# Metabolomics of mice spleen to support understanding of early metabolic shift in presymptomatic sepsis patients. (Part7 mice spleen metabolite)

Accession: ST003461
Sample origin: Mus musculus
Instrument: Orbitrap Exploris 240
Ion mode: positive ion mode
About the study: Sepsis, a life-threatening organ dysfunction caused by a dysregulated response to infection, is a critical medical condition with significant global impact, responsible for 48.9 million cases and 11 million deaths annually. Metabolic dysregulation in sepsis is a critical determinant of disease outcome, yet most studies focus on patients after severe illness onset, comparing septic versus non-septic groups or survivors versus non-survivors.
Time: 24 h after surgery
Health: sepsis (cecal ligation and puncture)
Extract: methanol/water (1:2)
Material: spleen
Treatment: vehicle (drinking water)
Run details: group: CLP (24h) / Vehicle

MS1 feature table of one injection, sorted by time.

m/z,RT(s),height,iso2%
743.910,379,2.5e6,-
330.142,379,2.2e6,-
213.160,379,2.2e6,-
532.371,379,2.1e6,-
132.102,379,1.1e6,-
331.095,379,9.6e5,-
552.337,379,8.6e5,-
185.165,379,8.0e5,-
269.126,379,7.5e5,-
743.456,379,7.2e5,-
187.108,379,6.6e5,-
687.368,379,4.8e5,-
535.321,379,4.0e5,-
606.790,379,3.1e5,-
456.318,379,2.7e5,-
563.261,379,2.7e5,-
407.228,379,2.5e5,-
381.729,380,2.2e6,-
665.321,380,2.2e6,-
380.218,380,2.1e6,-
295.165,380,2.1e6,-
467.287,380,1.8e6,-
492.298,380,1.2e6,-
665.109,380,1.2e6,-
527.892,380,1.0e6,-
664.859,380,8.1e5,-
673.093,380,7.8e5,-
496.275,380,7.7e5,-
527.692,380,7.7e5,-
766.111,380,7.7e5,-
886.478,380,7.3e5,-
672.843,380,6.8e5,-
316.223,380,6.2e5,-
908.979,380,5.3e5,-
575.086,380,5.3e5,-
528.293,380,5.0e5,-
467.225,380,4.8e5,-
73.319,380,4.4e5,-
338.148,380,4.3e5,-
289.116,380,3.2e5,-
